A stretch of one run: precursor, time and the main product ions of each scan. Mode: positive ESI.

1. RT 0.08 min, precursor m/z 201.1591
strong (>30%): 98.9711 99.9752 141.0350 159.9624 160.0333
medium (5-30%): 75.0528 82.9964 84.0767 100.0346 100.0686 100.9529 114.0833 117.0969 140.9157 140.9958 141.0938 142.0797 159.0624 159.0749 159.1046 159.1443 186.1038

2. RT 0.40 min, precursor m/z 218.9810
strong (>30%): 136.9396 218.9818
medium (5-30%): 98.9754 120.9660
weak (<5%): 158.9946 159.0359

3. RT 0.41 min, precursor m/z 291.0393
strong (>30%): 291.0395
weak (<5%): 104.9931 149.0014 165.0657 167.0853 170.9902 186.9952 200.9566 209.0605 209.0762 209.0824 209.1178 231.1065 273.0825

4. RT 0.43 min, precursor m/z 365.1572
strong (>30%): 365.1541
medium (5-30%): 283.0811 283.1178
weak (<5%): 136.9384 161.1307 241.0940 267.1530 275.0827 283.1469 303.1494 305.0261 305.0764 333.1960

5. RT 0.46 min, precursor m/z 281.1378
strong (>30%): 107.0854 135.0802 281.1348
medium (5-30%): 69.0361 85.0308 91.0542 119.0855 129.0535 133.0639 147.0647
weak (<5%): 57.0359 61.0323 79.0545 83.0508 105.0710 111.0443 119.0487 263.1286

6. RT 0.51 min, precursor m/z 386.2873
strong (>30%): 88.1136 315.2379 323.2002 333.2448 369.1861 386.2826
medium (5-30%): 102.1298 123.1206 231.0896 266.1466 286.1358 326.1227 327.0846 333.2657 341.0979 351.1372 351.1982 351.2160 351.2341 351.2545 369.1640 369.2300

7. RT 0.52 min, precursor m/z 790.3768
strong (>30%): 387.1801 404.2073
medium (5-30%): 105.0703 267.1227 790.3760
weak (<5%): 121.0659 281.1021 369.1688

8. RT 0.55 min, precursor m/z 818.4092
strong (>30%): 415.2110 432.2376
medium (5-30%): 119.0864 281.1384 387.1795 404.2068 818.4082
weak (<5%): 135.0805 267.1227

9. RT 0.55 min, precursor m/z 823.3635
strong (>30%): 437.1930
medium (5-30%): 409.1621 823.3638

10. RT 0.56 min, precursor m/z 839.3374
strong (>30%): 453.1664
medium (5-30%): 425.1360 839.3409
weak (<5%): 437.1934

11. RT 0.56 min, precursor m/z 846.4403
strong (>30%): 415.2098 432.2361
medium (5-30%): 119.0860 135.0810 281.1385 397.2014 846.4365
weak (<5%): 295.1183

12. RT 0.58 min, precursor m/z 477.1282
strong (>30%): 477.1334
medium (5-30%): 343.0619
weak (<5%): 129.0567 133.0649 418.2253 460.2407

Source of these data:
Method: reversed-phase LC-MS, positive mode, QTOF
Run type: pooled QC
Data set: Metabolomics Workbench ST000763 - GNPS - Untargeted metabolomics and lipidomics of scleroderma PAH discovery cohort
